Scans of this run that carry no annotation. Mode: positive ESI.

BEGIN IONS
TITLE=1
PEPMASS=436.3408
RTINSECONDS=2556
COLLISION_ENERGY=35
391.0587 100
418.1751 19
394.9815 12
149.1162 11
389.8631 7
419.2823 6
331.9349 5
400.2377 5
375.0493 4
END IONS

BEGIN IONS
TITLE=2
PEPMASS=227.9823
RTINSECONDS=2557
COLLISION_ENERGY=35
186.8928 100
END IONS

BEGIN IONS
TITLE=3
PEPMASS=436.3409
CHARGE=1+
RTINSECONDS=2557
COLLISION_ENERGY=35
391.0140 100
418.2468 9
394.9706 5
END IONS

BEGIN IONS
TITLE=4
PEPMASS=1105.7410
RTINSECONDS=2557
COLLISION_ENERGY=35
1083.6099 100
1043.4775 52
1067.7250 38
1092.2806 28
1033.2478 15
623.3060 12
END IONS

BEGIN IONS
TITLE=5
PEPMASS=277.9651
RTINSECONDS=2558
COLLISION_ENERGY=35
237.0159 100
235.2625 75
236.1803 33
259.2262 20
249.0432 16
216.8020 10
259.9977 10
272.8758 9
191.8748 9
260.8591 9
END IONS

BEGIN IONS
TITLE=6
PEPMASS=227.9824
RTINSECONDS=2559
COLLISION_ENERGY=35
186.9209 100
END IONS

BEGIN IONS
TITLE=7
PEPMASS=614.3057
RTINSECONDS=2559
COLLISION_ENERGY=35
596.7285 100
595.7087 63
594.6049 33
598.9723 33
568.0524 31
602.5859 29
572.3996 28
390.8549 26
552.7643 20
600.0701 11
END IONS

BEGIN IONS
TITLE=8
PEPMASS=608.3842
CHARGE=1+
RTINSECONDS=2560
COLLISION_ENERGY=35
591.3109 100
592.3210 29
END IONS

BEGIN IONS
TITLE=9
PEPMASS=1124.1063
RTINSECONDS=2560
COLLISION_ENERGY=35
990.6904 100
992.0284 87
879.2681 69
668.3745 65
1094.9121 60
1122.4753 46
667.0720 43
1101.3002 37
1048.7493 30
END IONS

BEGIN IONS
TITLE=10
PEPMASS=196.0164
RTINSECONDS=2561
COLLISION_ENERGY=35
137.9913 100
155.0012 77
139.0331 16
110.0977 8
178.0607 8
176.9449 7
89.0639 6
133.0576 4
END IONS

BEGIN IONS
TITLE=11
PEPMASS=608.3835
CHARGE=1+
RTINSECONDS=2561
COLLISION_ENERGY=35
591.3113 100
592.4240 47
504.3209 5
573.1180 5
END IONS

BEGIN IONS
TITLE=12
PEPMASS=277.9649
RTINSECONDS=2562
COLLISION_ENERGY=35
236.9460 100
235.1275 71
236.1640 37
260.2905 20
231.0706 11
182.0843 7
250.0562 6
249.2217 5
221.1880 4
263.2313 4
END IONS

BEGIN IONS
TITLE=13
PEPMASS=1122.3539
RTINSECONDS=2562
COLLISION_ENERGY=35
990.2732 100
890.0509 43
878.1273 37
790.1699 21
778.1483 17
991.2061 17
879.2065 11
766.2432 9
791.0020 6
791.7285 6
END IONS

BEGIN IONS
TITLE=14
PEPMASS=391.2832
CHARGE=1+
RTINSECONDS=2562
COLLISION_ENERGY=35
148.9933 100
374.1537 38
149.9593 35
279.8203 27
167.0937 20
346.8643 19
307.0112 15
374.8878 15
351.0474 15
311.1738 10
END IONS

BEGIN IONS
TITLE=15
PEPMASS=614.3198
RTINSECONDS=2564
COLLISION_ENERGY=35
596.3205 100
595.4067 84
597.2078 76
577.9698 67
586.1080 48
416.4462 37
585.4108 21
582.4916 21
573.8047 20
525.2714 20
END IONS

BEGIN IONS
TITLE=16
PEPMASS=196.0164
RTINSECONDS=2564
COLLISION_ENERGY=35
138.0052 100
154.9702 77
138.9889 20
89.0287 7
184.0844 6
178.1965 5
END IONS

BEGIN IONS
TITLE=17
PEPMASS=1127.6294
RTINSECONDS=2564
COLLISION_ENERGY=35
1057.6528 100
1112.7584 34
1028.4343 33
548.1912 19
END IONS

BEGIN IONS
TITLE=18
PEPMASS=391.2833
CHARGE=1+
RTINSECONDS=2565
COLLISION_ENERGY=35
148.9041 100
149.9660 70
279.9489 36
374.0796 22
279.0376 17
167.1117 16
374.9193 14
347.1216 12
252.1492 12
377.9224 8
END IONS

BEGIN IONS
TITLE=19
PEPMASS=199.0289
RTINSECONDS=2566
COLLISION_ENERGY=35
157.9215 100
83.0756 19
96.9319 16
120.9632 11
107.0542 10
94.9884 10
92.9960 9
110.9922 9
81.0253 9
69.0561 8
END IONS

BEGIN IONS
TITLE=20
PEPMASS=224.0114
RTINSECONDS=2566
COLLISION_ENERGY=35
182.9484 100
207.0325 18
208.1335 9
152.9202 7
200.9297 5
206.1086 5
END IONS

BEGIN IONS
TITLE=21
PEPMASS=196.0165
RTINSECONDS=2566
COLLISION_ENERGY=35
138.0552 100
154.9311 75
139.0705 11
178.1520 8
152.0376 6
88.9672 6
151.0627 5
109.9857 4
168.1072 4
END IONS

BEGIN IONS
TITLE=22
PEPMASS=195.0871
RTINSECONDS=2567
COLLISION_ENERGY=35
138.0757 100
177.0130 19
133.0300 16
89.0071 14
151.0639 6
153.9860 5
END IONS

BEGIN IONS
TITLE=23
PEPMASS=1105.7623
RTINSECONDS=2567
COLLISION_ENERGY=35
1087.4790 100
1088.0940 58
1096.0922 38
END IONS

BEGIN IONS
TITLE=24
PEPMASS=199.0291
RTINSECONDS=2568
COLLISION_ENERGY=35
157.9035 100
82.8910 21
97.0220 20
106.9799 12
93.0224 11
121.0614 11
80.9294 11
95.0502 10
110.8984 10
68.9930 9
END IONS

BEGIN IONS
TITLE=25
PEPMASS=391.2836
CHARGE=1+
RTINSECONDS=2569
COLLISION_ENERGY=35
149.0468 100
149.8857 42
375.1247 33
373.8634 32
280.0424 26
383.2142 18
279.3271 15
356.2374 11
351.0400 10
347.3970 9
END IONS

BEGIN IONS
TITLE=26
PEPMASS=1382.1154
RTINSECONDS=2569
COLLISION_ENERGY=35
1364.0712 100
END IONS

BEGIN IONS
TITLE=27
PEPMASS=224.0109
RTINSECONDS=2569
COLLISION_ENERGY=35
182.9346 100
207.0847 17
200.7706 9
208.1397 8
205.1835 7
153.0876 6
END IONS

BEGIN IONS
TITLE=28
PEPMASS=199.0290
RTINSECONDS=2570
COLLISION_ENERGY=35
157.9747 100
82.9937 24
97.0683 21
120.9987 13
94.9802 13
68.9694 13
106.9965 12
111.0770 11
93.0487 11
80.9706 9
END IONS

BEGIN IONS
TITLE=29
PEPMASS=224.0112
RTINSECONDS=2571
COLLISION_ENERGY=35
182.9765 100
207.1022 18
200.9508 9
153.1334 7
208.0182 6
END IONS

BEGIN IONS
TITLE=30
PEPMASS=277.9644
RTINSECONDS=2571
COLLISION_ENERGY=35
235.1002 100
237.0881 87
259.2593 14
250.0855 11
242.1876 7
260.1406 7
231.1034 7
241.0496 6
232.2423 5
261.2723 4
END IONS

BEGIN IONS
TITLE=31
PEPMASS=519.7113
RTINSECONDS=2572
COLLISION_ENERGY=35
500.9276 100
477.3444 62
501.5422 50
504.8416 47
494.5815 39
472.8441 36
503.2816 32
484.2921 32
502.4251 24
478.9029 24
END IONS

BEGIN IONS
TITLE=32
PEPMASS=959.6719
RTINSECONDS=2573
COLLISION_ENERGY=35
941.1978 100
938.8733 85
915.6940 76
897.1014 54
942.8130 42
807.0296 20
924.2177 10
END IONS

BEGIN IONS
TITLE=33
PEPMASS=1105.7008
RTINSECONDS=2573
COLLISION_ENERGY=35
1061.6073 100
1068.4321 53
1087.8260 50
1023.4878 30
979.4153 13
1043.3135 11
1004.7554 8
END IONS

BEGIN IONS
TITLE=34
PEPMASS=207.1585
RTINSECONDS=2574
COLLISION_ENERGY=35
151.0936 100
133.0882 54
145.0126 35
89.0252 21
189.0557 13
166.0291 8
148.9444 5
END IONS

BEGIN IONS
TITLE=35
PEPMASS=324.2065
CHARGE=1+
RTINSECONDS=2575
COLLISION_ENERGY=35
268.1655 100
END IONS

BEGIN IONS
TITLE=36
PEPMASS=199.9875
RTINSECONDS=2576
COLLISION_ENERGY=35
158.8779 100
END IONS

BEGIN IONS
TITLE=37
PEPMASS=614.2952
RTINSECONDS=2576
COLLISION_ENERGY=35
595.8190 100
340.3077 31
521.1382 28
590.2037 28
570.2614 20
568.9912 16
526.9431 14
539.8240 13
396.2727 13
382.0771 13
END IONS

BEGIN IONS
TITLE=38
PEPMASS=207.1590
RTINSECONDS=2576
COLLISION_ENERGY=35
151.0258 100
133.0566 46
144.9793 24
88.9840 17
165.9341 11
189.0713 9
179.0981 4
END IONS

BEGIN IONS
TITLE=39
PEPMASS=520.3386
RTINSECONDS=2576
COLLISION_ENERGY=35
503.2520 100
478.9559 48
254.9806 28
501.9450 23
467.2150 18
420.1321 16
504.7995 14
484.5461 13
346.8246 11
485.2656 11
END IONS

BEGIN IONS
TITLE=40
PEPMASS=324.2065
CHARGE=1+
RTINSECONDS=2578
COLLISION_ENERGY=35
268.1891 100
END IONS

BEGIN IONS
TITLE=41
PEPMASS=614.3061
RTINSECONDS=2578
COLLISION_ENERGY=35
596.0406 100
532.3287 61
515.7383 54
560.2108 45
596.9864 44
587.0546 32
586.4246 31
483.8424 26
570.8719 25
519.7658 20
END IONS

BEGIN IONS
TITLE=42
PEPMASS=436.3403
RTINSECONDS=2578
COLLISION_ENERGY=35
391.1555 100
390.3486 10
149.0299 9
408.7472 8
278.9322 7
418.6687 5
127.0076 4
END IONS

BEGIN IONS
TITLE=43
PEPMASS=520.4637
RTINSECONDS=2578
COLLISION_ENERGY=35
503.1224 100
478.7101 55
502.1465 37
474.8785 28
398.7228 25
174.1706 23
485.9892 19
458.9385 12
461.9286 11
380.9705 10
END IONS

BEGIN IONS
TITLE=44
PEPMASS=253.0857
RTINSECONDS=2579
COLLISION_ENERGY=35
235.0864 100
150.9798 75
225.1626 63
195.0191 32
211.9637 22
197.1529 21
207.1395 17
177.1821 17
217.2057 16
211.0277 15
END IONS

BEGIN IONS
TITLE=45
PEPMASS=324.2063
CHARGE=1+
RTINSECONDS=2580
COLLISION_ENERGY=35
268.1946 100
END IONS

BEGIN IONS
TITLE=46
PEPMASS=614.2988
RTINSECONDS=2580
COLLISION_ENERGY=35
596.1097 100
591.8297 61
608.0079 53
576.0325 46
524.0531 40
539.3180 36
555.9938 32
568.3908 31
590.7142 30
532.1332 29
END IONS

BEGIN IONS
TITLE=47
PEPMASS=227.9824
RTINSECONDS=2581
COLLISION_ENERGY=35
186.9910 100
END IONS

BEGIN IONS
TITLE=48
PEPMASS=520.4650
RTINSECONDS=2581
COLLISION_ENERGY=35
502.4141 100
478.8408 89
503.3170 54
485.0576 52
480.5847 47
421.3388 38
473.6949 35
354.9058 34
459.1500 33
446.6790 32
END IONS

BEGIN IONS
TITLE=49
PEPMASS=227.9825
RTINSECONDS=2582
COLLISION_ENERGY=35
186.9561 100
END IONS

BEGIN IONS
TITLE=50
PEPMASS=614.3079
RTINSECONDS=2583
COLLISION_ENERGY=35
595.6220 100
602.4507 37
568.1744 31
597.2448 24
578.1877 24
584.1746 22
594.7382 18
498.1309 18
570.7520 17
559.5547 15
END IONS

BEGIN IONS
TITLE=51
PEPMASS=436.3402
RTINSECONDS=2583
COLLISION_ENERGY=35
391.0818 100
390.4643 13
418.7945 8
417.9467 5
END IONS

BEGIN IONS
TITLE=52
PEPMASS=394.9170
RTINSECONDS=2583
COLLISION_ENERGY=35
377.2819 100
348.9966 37
376.1862 37
293.1047 19
379.8929 15
367.3330 12
338.9753 12
300.1756 12
254.2747 11
341.3987 9
END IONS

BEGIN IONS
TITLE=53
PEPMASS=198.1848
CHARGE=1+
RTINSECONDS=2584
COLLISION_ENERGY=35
96.9548 100
82.9612 80
106.9397 54
156.9578 53
80.9460 51
95.0633 49
121.0974 47
68.9710 40
92.9533 40
180.1008 35
END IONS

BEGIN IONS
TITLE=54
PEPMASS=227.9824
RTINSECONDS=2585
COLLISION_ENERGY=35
186.9490 100
END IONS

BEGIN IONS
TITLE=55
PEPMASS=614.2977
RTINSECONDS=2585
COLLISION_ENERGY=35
572.9682 100
595.7123 67
596.4524 42
586.1094 32
198.9202 20
568.2684 12
569.0481 12
356.3281 11
553.5739 11
587.2116 11
END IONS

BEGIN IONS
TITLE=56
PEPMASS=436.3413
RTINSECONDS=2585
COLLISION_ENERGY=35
391.0888 100
417.7782 9
149.1148 5
419.0102 4
END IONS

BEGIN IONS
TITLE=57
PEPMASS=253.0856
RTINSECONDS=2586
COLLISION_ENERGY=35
235.0495 100
151.0307 55
225.1187 52
169.1885 33
195.1892 29
174.9005 27
211.8337 25
234.1152 24
197.1195 21
208.8330 18
END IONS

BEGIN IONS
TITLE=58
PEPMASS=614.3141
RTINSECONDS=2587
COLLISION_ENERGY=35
596.1259 100
597.1246 89
559.8362 36
553.2718 32
266.0833 32
578.3582 29
224.2175 28
472.8091 28
479.6555 27
515.9448 27
END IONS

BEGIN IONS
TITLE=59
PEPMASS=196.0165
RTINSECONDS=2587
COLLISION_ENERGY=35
138.0026 100
154.9801 88
139.0703 15
178.1063 7
151.8842 6
177.0829 4
152.9588 4
179.0914 4
END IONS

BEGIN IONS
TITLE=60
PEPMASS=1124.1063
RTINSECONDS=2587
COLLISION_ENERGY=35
891.0048 100
879.8666 92
1104.8223 86
1078.0107 44
1080.1321 42
790.3643 30
921.5891 28
554.2080 24
991.4633 22
END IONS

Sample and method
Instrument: LTQ-FT (Thermo Fisher Scientific)
Run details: blank injection
Study: LC-MS analysis of parsley
